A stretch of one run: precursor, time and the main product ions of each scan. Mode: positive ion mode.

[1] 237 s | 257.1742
Peak;mz;Int.
1;183.1339;7
2;196.0284;8
3;197.1260;9
4;210.1601;8
5;221.1181;10
6;255.1571;8
7;257.1735;100

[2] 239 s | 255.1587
Peak;mz;Int.
1;109.1039;8
2;145.0332;7
3;155.0424;7
4;166.9850;7
5;167.9755;7
6;169.1029;11
7;181.1614;6
8;195.1330;10
9;208.9957;7
10;219.1397;10
11;223.1752;7
12;239.1664;6
13;240.2037;8
14;255.1605;100

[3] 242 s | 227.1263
Peak;mz;Int.
1;95.0844;12
2;99.0449;12
3;123.1181;8
4;125.1025;11
5;127.0756;8
6;136.9323;11
7;139.9994;8
8;146.9865;8
9;149.0968;9
10;156.1505;8
11;156.8920;8
12;160.9938;13
13;165.1252;10
14;168.1011;9
15;184.9853;9
16;185.0979;10
17;187.1167;8
18;187.1560;10
19;209.1331;10
20;211.0632;16
21;211.1503;14
22;213.1499;26
23;215.1074;8
24;219.0816;9
25;223.1199;9
26;227.1299;100

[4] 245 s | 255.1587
Peak;mz;Int.
1;163.0735;7
2;212.0684;3
3;231.9878;11
4;255.1591;100

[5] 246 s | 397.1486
Peak;mz;Int.
1;145.0923;8
2;171.1950;8
3;177.0722;13
4;187.1344;9
5;193.0739;13
6;194.0845;5
7;195.1526;12
8;199.0202;14
9;201.0025;13
10;215.1081;8
11;226.0804;9
12;238.0336;8
13;245.0038;11
14;321.2422;23
15;325.1236;31
16;335.7041;16
17;339.0845;7
18;364.9968;9
19;366.0592;17
20;373.1545;10
21;383.1639;7
22;397.1474;100

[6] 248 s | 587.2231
Peak;mz;Int.
1;85.0319;11
2;109.0251;11
3;117.0695;19
4;120.0795;9
5;132.0537;9
6;144.0802;10
7;145.0455;9
8;147.0322;15
9;159.1196;100
10;160.1208;14
11;169.1001;10
12;177.1304;13
13;178.1323;15
14;187.1067;14
15;203.1772;10
16;215.1343;12
17;239.1149;10
18;257.1190;10
19;301.2116;10
20;339.1778;20
21;353.1358;18
22;371.1534;19
23;389.1567;24
24;431.2843;10
25;504.7880;14
26;512.3494;12
27;538.0942;11
28;555.1864;9

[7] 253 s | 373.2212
Peak;mz;Int.
1;135.1162;3
2;136.1243;4
3;137.0205;3
4;150.0338;4
5;178.0249;3
6;192.1396;3
7;199.0946;2
8;209.0280;2
9;211.0603;13
10;237.0267;2
11;251.0704;3
12;253.1445;5
13;255.1564;3
14;269.0403;4
15;284.1297;4
16;326.0420;3
17;342.0695;3
18;360.0915;2
19;367.2991;3
20;371.2396;4
21;373.2209;100

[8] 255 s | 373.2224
Peak;mz;Int.
1;138.0239;4
2;141.0872;4
3;150.0231;4
4;158.9977;4
5;178.0219;4
6;179.0360;4
7;180.0782;5
8;187.0551;5
9;191.0421;4
10;192.0616;4
11;196.0437;5
12;206.0019;4
13;211.0616;14
14;219.0726;4
15;228.0556;5
16;228.8992;4
17;235.0449;4
18;237.0903;8
19;260.0085;4
20;285.0887;4
21;293.1399;4
22;313.2016;4
23;325.1227;27
24;333.1043;5
25;349.1671;4
26;363.1922;6
27;371.2380;4
28;373.2198;100

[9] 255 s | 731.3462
Peak;mz;Int.
1;121.0645;4
2;147.0441;5
3;221.0846;6
4;222.0810;4
5;234.9942;5
6;284.1047;4
7;332.1714;4
8;347.0946;8
9;349.2496;5
10;374.1619;8
11;499.2276;5
12;523.2281;4
13;528.1906;5
14;569.3011;12
15;570.2961;7
16;589.3358;6
17;600.3104;4
18;609.0951;4
19;609.2323;5
20;619.2421;4
21;638.4139;7
22;657.6671;7
23;718.4274;4
24;728.2847;4
25;728.8458;5
26;729.3215;9
27;729.8376;6
28;731.3501;100

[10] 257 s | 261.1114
Peak;mz;Int.
1;184.0147;7
2;225.1557;10
3;243.1545;5
4;261.1108;100

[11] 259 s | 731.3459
Peak;mz;Int.
1;81.0704;6
2;109.1072;7
3;151.0422;7
4;173.0742;5
5;174.1395;5
6;181.0502;8
7;182.1282;6
8;202.0544;9
9;208.0695;6
10;331.1050;7
11;334.2197;7
12;341.1307;6
13;347.0728;18
14;365.0983;9
15;377.9627;8
16;386.2582;6
17;422.2922;6
18;455.1067;7
19;510.7247;8
20;549.3232;7
21;569.3389;8
22;570.2891;6
23;671.9334;7
24;684.2106;6
25;691.3286;7
26;727.6021;6
27;728.8123;9
28;731.3480;100

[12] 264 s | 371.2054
Peak;mz;Int.
1;97.0283;7
2;105.0324;5
3;119.0837;5
4;129.0545;6
5;135.0846;7
6;165.0571;7
7;169.0689;6
8;183.0385;5
9;193.0975;5
10;201.0657;6
11;203.0309;8
12;215.0631;5
13;225.0586;10
14;271.0623;26
15;285.0858;9
16;286.0827;25
17;287.0596;6
18;289.0754;5
19;299.0558;6
20;309.0440;5
21;314.0836;44
22;317.0646;6
23;329.1047;6
24;342.0745;22
25;345.0585;12
26;359.0844;12
27;360.0878;38
28;371.2052;100

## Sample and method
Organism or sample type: Citrus sinensis
Acquired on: maXis 4G
Strain: Valencia orange
Material: leaf
Extract: ethanol
Title: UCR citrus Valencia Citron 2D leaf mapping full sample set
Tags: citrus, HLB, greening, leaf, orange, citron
